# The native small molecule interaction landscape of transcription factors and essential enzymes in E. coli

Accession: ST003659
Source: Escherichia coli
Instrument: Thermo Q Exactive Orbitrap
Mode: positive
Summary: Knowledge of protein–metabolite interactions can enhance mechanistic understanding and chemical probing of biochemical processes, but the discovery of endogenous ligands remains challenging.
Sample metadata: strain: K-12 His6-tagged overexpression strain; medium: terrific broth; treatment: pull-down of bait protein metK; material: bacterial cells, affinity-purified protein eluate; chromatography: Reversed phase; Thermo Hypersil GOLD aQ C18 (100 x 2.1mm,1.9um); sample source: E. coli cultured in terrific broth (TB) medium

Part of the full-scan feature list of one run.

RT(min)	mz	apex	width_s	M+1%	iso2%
0.43	265.358	7.6e4	9	-	-
0.50	322.185	2.0e5	51	-	-
0.63	265.130	1.4e5	14	-	-
0.78	156.990	1.3e5	8	-	-
0.84	265.362	1.7e5	21	-	-
0.90	850.072	1.8e5	7	-	-
0.92	279.263	1.3e7	10	14	1
0.92	301.224	9.9e6	8	13	-
0.92	255.219	6.7e6	7	10	-
0.92	317.219	4.0e6	6	16	-
0.92	242.218	1.8e6	7	19	-
0.92	293.243	2.9e5	9	-	-
0.92	225.208	2.6e5	5	-	-
0.92	241.121	2.5e5	6	-	-
0.94	239.224	6.7e8	7	13	34
0.94	219.242	2.0e7	7	13	-
0.94	240.221	4.6e6	7	-	-
0.94	119.120	1.8e6	18	-	-
0.94	200.104	7.8e5	6	-	-
0.94	1336.339	3.0e5	8	-	-
0.94	258.217	2.5e5	8	-	-
0.94	235.141	2.4e5	5	-	-
0.94	319.258	2.3e5	6	-	-
0.94	299.235	2.2e5	6	-	-
0.94	1310.524	1.4e5	7	-	-
0.96	118.122	4.3e8	22	6	-
0.96	1336.425	1.8e5	8	-	-
0.96	160.133	1.6e5	8	-	-
0.98	257.219	7.9e6	5	11	-
0.98	277.201	3.4e6	6	-	-
0.98	297.183	1.1e6	5	-	-
0.98	279.198	1.0e6	6	-	-
0.98	160.086	9.3e5	5	-	-
0.98	299.179	8.5e5	5	-	-
0.98	353.207	3.6e5	7	-	-
0.98	178.143	1.5e5	10	-	-
1.00	319.135	1.2e6	5	-	-
1.00	260.063	1.1e6	4	-	-
1.00	297.211	8.1e5	5	-	-
1.00	222.086	7.0e5	6	-	-
1.00	263.109	5.9e5	5	-	-
1.00	141.102	3.4e5	14	-	-
1.00	189.073	3.4e5	5	-	-
1.00	289.125	3.3e5	6	-	-
1.00	233.099	2.9e5	5	-	-
1.00	363.161	2.0e5	5	-	-
1.00	523.234	1.3e5	5	-	-
1.00	132.138	1.3e5	5	-	-
1.02	140.104	1.8e7	14	7	-
1.02	180.096	5.3e6	11	7	-
1.02	164.929	4.1e6	6	-	-
1.02	186.911	3.2e6	6	-	-
1.02	226.904	3.0e6	6	-	-
1.02	237.244	2.3e6	19	-	-
1.02	142.948	1.3e6	5	-	-
1.02	245.099	9.7e5	6	-	-
1.02	304.026	8.6e5	5	-	-
1.02	344.019	7.8e5	4	-	-
1.02	205.103	6.0e5	7	-	-
1.02	282.044	5.8e5	5	-	-
1.02	247.114	5.7e5	7	-	-
1.02	301.125	5.3e5	8	-	-
1.02	267.080	4.3e5	6	-	-
1.02	203.088	4.2e5	7	-	-
1.02	204.922	4.2e5	7	-	-
1.02	469.147	4.2e5	5	-	-
1.02	294.872	4.0e5	12	-	-
1.02	235.333	2.7e5	13	-	-
1.02	181.130	2.6e5	21	-	-
1.02	228.901	2.5e5	9	-	-
1.02	1391.285	2.1e5	18	-	-
1.02	269.096	2.0e5	5	-	-
1.02	575.111	1.9e5	5	-	-
1.04	286.060	6.5e6	21	8	-
1.04	246.068	3.0e6	9	10	-
1.04	392.024	2.4e6	21	10	-
1.04	352.032	1.8e6	21	12	-
1.04	266.896	1.5e6	6	-	-
1.04	332.867	1.4e6	11	-	-
1.04	292.875	1.4e6	9	-	-
1.04	326.053	9.1e5	19	-	-
1.04	414.032	8.5e5	18	-	-
1.04	311.067	8.4e5	6	-	-
1.04	398.839	8.1e5	12	-	-
1.04	519.997	6.7e5	18	-	-
1.04	118.156	5.7e5	13	-	-
1.04	482.822	5.0e5	12	-	-
1.04	460.840	4.6e5	9	-	-
1.04	438.832	4.1e5	11	-	-
1.04	438.858	3.8e5	4	-	-
1.04	354.048	3.6e5	12	-	-
1.04	420.019	3.4e5	7	-	-
1.04	376.858	3.4e5	11	-	-
1.04	291.140	3.2e5	7	-	-
1.04	270.893	3.1e5	6	-	-
1.04	544.821	3.1e5	5	-	-
1.04	200.125	3.0e5	8	-	-
1.04	259.114	2.9e5	7	-	-
1.04	525.983	2.6e5	7	-	-
1.04	215.088	2.5e5	6	-	-
1.04	493.166	2.3e5	7	-	-
1.04	354.876	2.3e5	9	-	-
1.04	248.084	2.2e5	6	-	-
1.04	457.024	2.2e5	7	-	-
1.04	351.060	1.9e5	6	-	-
1.04	345.151	1.8e5	5	-	-
1.04	500.858	1.8e5	11	-	-
1.04	224.086	1.7e5	5	-	-
1.04	400.837	1.6e5	12	-	-
1.04	319.190	1.5e5	18	-	-
1.04	193.044	1.5e5	5	-	-
1.04	239.087	1.4e5	24	-	-
1.04	474.027	1.1e5	7	-	-
1.04	668.822	1.1e5	8	-	-
1.06	436.014	2.6e6	18	12	-
1.06	497.988	1.8e6	18	12	-
1.06	370.042	1.6e6	16	10	-
1.06	432.017	1.6e6	20	-	-
1.06	563.960	1.6e6	16	-	-
1.06	603.952	1.2e6	15	-	-
1.06	541.978	1.2e6	14	-	-
1.06	476.007	9.8e5	15	-	-
1.06	498.014	8.6e5	22	12	-
1.06	457.996	7.9e5	20	12	-
1.06	173.078	7.0e5	7	-	-
1.06	217.104	5.4e5	7	-	-
1.06	581.996	5.2e5	20	-	-
1.06	118.157	5.1e5	12	-	-
1.06	261.130	4.8e5	7	-	-
1.06	171.062	4.1e5	8	-	-
1.06	303.140	3.8e5	7	-	-
1.06	193.952	3.6e5	13	-	-
1.06	195.059	2.9e5	7	-	-
1.06	349.182	2.7e5	5	-	-
1.06	329.096	2.6e5	6	-	-
1.06	347.166	2.5e5	5	-	-
1.06	588.786	2.3e5	8	-	-
1.06	330.050	2.2e5	14	-	-
1.06	753.906	2.2e5	15	-	-
1.06	690.804	2.1e5	13	-	-
1.06	227.088	2.0e5	7	-	-
1.06	811.960	2.0e5	15	-	-
1.06	314.055	1.9e5	14	-	-
1.06	233.944	1.7e5	9	-	-
1.06	515.149	1.6e5	6	-	-
1.06	560.015	1.5e5	16	-	-
1.06	162.127	1.3e5	6	-	-
1.06	440.829	9.1e4	9	-	-
1.08	236.235	2.1e6	24	-	-
1.08	687.960	4.8e5	15	-	-
1.08	709.943	3.8e5	15	-	-
1.08	771.942	3.5e5	14	-	-
1.08	833.942	3.3e5	15	-	-
1.08	793.924	3.0e5	15	-	-
1.08	250.948	2.8e5	14	-	-
1.08	305.156	2.7e5	7	-	-
1.08	307.114	2.6e5	6	-	-
1.08	731.924	2.6e5	12	-	-
1.08	775.887	2.2e5	15	-	-
1.08	522.840	2.0e5	8	-	-
1.08	448.886	2.0e5	14	-	-
1.08	939.906	2.0e5	13	-	-
1.08	610.767	2.0e5	14	-	-
1.08	672.767	1.8e5	15	-	-
1.08	1253.852	1.7e5	15	-	-
1.08	694.749	1.6e5	14	-	-
1.08	292.180	1.6e5	12	-	-
1.08	631.947	1.4e5	12	-	-
1.08	726.759	1.3e5	7	-	-
1.08	617.806	1.3e5	6	-	-
1.08	232.086	1.3e5	15	-	-
1.10	235.237	2.8e8	24	13	-
1.10	302.904	2.8e6	12	5	-
1.10	136.112	2.1e6	22	12	-
1.10	1220.720	1.2e6	10	25	-
1.10	932.701	1.0e6	11	-	-
1.10	442.899	8.7e5	9	-	-
1.10	339.908	7.7e5	8	-	-
1.10	910.721	7.4e5	9	-	-
1.10	316.920	7.3e5	11	-	-
1.10	1016.656	7.0e5	7	-	-
1.10	669.924	6.9e5	12	-	-
1.10	620.796	5.0e5	7	-	-
1.10	625.960	4.9e5	15	-	-
1.10	603.978	4.7e5	16	-	-
1.10	1144.629	4.6e5	8	-	-
1.10	1228.588	4.6e5	7	-	-
1.10	1078.683	4.5e5	8	-	-
1.10	665.978	4.3e5	20	-	-
1.10	492.850	3.7e5	9	-	-
1.10	332.915	3.7e5	5	-	-
1.10	299.916	3.7e5	9	-	-
1.10	445.872	3.6e5	9	-	-
1.10	511.844	3.3e5	7	-	-
1.10	248.930	3.3e5	14	-	-
1.10	815.906	3.0e5	13	-	-
1.10	1388.682	2.8e5	10	-	-
1.10	1060.646	2.6e5	8	-	-
1.10	638.832	2.5e5	11	-	-
1.10	889.745	2.5e5	5	-	-
